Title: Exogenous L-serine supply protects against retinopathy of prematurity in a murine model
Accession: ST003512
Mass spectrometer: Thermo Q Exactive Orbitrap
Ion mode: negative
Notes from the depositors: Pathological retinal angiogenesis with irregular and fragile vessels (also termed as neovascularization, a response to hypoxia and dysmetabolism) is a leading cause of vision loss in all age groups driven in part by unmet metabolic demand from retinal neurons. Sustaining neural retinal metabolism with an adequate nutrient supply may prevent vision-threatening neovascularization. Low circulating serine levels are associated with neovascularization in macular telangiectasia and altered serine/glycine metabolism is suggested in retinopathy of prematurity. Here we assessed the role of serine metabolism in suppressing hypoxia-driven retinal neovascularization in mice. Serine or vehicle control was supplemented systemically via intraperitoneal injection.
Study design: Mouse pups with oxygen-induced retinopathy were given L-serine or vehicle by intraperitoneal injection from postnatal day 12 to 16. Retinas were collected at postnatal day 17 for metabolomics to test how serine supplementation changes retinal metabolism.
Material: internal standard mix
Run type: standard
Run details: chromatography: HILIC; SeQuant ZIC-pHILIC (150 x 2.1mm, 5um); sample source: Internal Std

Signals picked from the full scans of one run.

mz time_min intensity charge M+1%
121.0270 3.17 1.5e4 - -
203.0753 3.17 1.5e4 - -
238.1084 3.17 1.2e4 - -
327.1893 3.17 9.9e3 - -
213.1482 3.19 1.8e4 - -
221.1030 3.19 1.4e4 - -
241.9772 3.19 1.0e4 - -
132.9279 3.19 1.0e4 - -
320.8634 3.21 2.0e4 - -
165.0178 3.23 1.4e4 - -
135.9436 3.23 1.3e4 - -
323.1676 3.23 9.1e3 - -
235.9737 3.25 1.7e4 - -
207.8639 3.25 1.4e4 - -
162.0406 3.25 1.4e4 - -
108.0463 3.25 1.4e4 - -
156.9427 3.25 1.4e4 - -
143.0811 3.25 1.3e4 - -
188.0644 3.25 1.3e4 - -
121.0029 3.25 1.2e4 - -
100.6937 3.25 1.2e4 - -
279.7029 3.25 1.0e4 - -
153.0766 3.25 1.0e4 - -
280.1303 3.25 1.0e4 - -
153.0290 3.25 1.0e4 - -
279.1098 3.25 9.3e3 - -
233.9179 3.28 2.1e4 - -
97.0030 3.28 1.4e4 - -
126.0658 3.28 1.3e4 - -
239.0673 3.28 1.2e4 - -
226.0914 3.28 1.2e4 - -
254.1147 3.28 1.1e4 - -
137.0260 3.28 1.1e4 - -
265.1193 3.28 1.1e4 - -
132.0826 3.28 8.5e3 - -
109.0029 3.28 7.5e3 - -
159.1011 3.30 1.9e4 - -
199.1325 3.30 1.2e4 - -
158.0582 3.30 1.0e4 - -
109.0599 3.30 9.6e3 - -
226.5590 3.30 8.5e3 - -
178.0653 3.32 3.5e4 - -
201.1116 3.32 2.9e4 - -
147.0741 3.32 1.3e4 - -
227.0924 3.32 1.2e4 - -
178.0800 3.34 1.5e4 - -
241.1194 3.34 1.3e4 - -
163.1113 3.34 1.1e4 - -
107.0600 3.34 1.1e4 - -
204.9332 3.34 1.1e4 - -
191.1063 3.34 1.1e4 - -
184.0694 3.34 1.1e4 - -
83.0431 3.34 8.7e3 - -
629.3259 3.34 7.7e3 - -
185.1168 3.36 2.6e4 - -
155.0698 3.36 1.9e4 - -
206.1033 3.36 1.0e4 - -
198.8635 3.39 2.2e4 - -
219.9827 3.39 1.8e4 - -
199.0055 3.39 1.3e4 - -
132.8663 3.41 3.6e4 - -
214.8315 3.41 2.5e4 - -
134.8632 3.41 1.9e4 - -
185.0262 3.41 1.4e4 - -
221.7991 3.41 7.6e3 - -
127.8958 3.43 1.3e4 - -
156.0300 3.45 1.0e4 - -
134.9716 3.48 2.4e4 - -
139.0055 3.48 2.2e4 - -
205.8310 3.48 2.0e4 - -
309.1515 3.48 1.2e4 - -
217.8345 3.48 1.2e4 - -
221.0293 3.48 1.1e4 - -
168.0803 3.48 9.3e3 - -
281.1144 3.48 9.0e3 - -
310.9007 3.50 3.5e4 - -
212.8332 3.50 3.1e4 - -
203.8329 3.50 2.3e4 - -
96.9835 3.50 1.7e4 - -
234.9203 3.50 1.6e4 - -
137.0228 3.50 1.5e4 - -
234.9310 3.50 1.5e4 - -
370.8674 3.50 1.5e4 - -
210.9123 3.50 1.4e4 - -
471.1166 3.50 1.2e4 - -
165.0177 3.50 1.2e4 - -
183.0100 3.50 1.1e4 - -
198.9896 3.50 1.1e4 - -
313.9295 3.50 9.8e3 - -
125.8989 3.52 3.7e4 - -
256.9597 3.52 1.9e4 - -
233.9229 3.52 1.8e4 - -
195.9043 3.52 1.2e4 - -
208.9331 3.52 1.1e4 - -
327.1892 3.52 1.1e4 - -
74.0234 3.52 1.1e4 - -
118.9920 3.52 8.4e3 - -
78.3944 3.54 1.4e4 - -
97.0030 3.54 1.2e4 - -
134.8646 3.54 1.1e4 - -
100.9843 3.54 1.1e4 - -
294.1094 3.54 8.7e3 - -
151.0385 3.54 8.1e3 - -
156.9427 3.56 2.2e4 - -
150.9963 3.56 1.3e4 - -
84.7855 3.58 2.2e4 - -
90.9700 3.58 1.9e4 - -
88.4999 3.58 1.7e4 - -
256.0940 3.58 1.6e4 - -
235.9522 3.58 1.6e4 - -
96.9683 3.58 1.6e4 - -
115.5921 3.58 1.3e4 - -
144.0188 3.58 1.2e4 - -
197.9923 3.58 1.2e4 - -
279.7037 3.58 1.1e4 - -
288.0370 3.61 2.9e4 - -
121.0280 3.61 1.6e4 - -
187.1073 3.61 1.5e4 - -
176.9278 3.61 1.4e4 - -
174.0850 3.61 1.4e4 - -
575.3133 3.61 1.3e4 - -
169.9692 3.63 2.7e4 - -
164.9697 3.63 2.3e4 - -
222.0005 3.63 1.9e4 - -
129.0542 3.63 1.7e4 - -
178.9822 3.63 1.6e4 - -
69.9257 3.63 1.5e4 - -
100.6931 3.63 1.5e4 - -
202.1084 3.63 1.4e4 - -
462.3637 3.63 1.3e4 - -
157.3328 3.63 1.3e4 - -
906.2251 3.63 1.2e4 - -
226.0914 3.63 1.2e4 - -
629.3214 3.63 1.1e4 - -
236.0926 3.63 1.0e4 - -
206.1032 3.63 9.8e3 - -
132.0314 3.63 9.4e3 - -
69.9000 3.63 9.2e3 - -
87.7475 3.63 8.4e3 - -
226.5588 3.65 8.5e3 - -
197.9673 3.67 3.1e4 - -
94.9624 3.67 2.5e4 - -
78.3942 3.67 2.1e4 - -
254.9104 3.67 1.7e4 - -
115.5911 3.67 1.4e4 - -
279.6999 3.67 1.1e4 - -
160.0246 3.67 9.4e3 - -
69.9261 3.69 1.1e4 - -
129.0907 3.69 8.4e3 - -
164.8983 3.71 2.7e4 - -
471.1163 3.71 1.3e4 - -
203.0671 3.74 1.7e4 - -
228.0990 3.74 1.4e4 - -
148.9993 3.74 1.3e4 - -
254.1035 3.74 1.2e4 - -
173.0566 3.74 1.0e4 - -
167.0348 3.74 9.5e3 - -
119.0389 3.74 8.9e3 - -
94.9961 3.76 2.4e4 - -
171.0105 3.76 1.5e4 - -
233.9834 3.76 1.4e4 - -
83.0373 3.76 1.3e4 - -
211.0803 3.76 1.3e4 - -
684.6916 3.76 1.1e4 - -
109.0029 3.76 9.7e3 - -
191.1062 3.76 9.2e3 - -
116.9581 3.78 7.6e3 - -
143.0473 3.80 1.1e4 - -
259.0936 3.80 1.0e4 - -
132.0287 3.80 8.0e3 - -
119.0474 3.82 2.1e4 - -
84.7860 3.82 1.4e4 - -
276.0990 3.82 1.0e4 - -
185.0647 3.82 9.7e3 - -
280.0939 3.82 9.6e3 - -
91.0446 3.82 9.0e3 - -
82.0478 3.82 8.7e3 - -
132.0828 3.82 8.0e3 - -
235.0724 3.85 1.7e4 - -
239.0673 3.85 1.6e4 - -
189.0403 3.85 1.4e4 - -
203.0753 3.85 1.4e4 - -
157.0585 3.85 1.2e4 - -
209.0819 3.85 1.2e4 - -
92.0129 3.85 1.0e4 - -
221.1030 3.85 9.5e3 - -
166.0969 3.85 9.4e3 - -
125.0535 3.87 1.1e4 - -
353.9945 3.87 9.5e3 - -
129.0318 3.89 1.1e4 - -
208.9332 3.91 8.2e3 - -
162.0487 3.94 1.1e4 - -
180.0764 3.96 2.8e4 - -
131.0698 3.96 2.3e4 - -
85.0394 3.96 2.0e4 - -
145.0585 3.96 2.0e4 - -
299.1477 3.96 1.9e4 - -
195.0873 3.96 1.6e4 - -
258.9198 3.96 1.5e4 - -
137.0260 3.96 1.5e4 - -
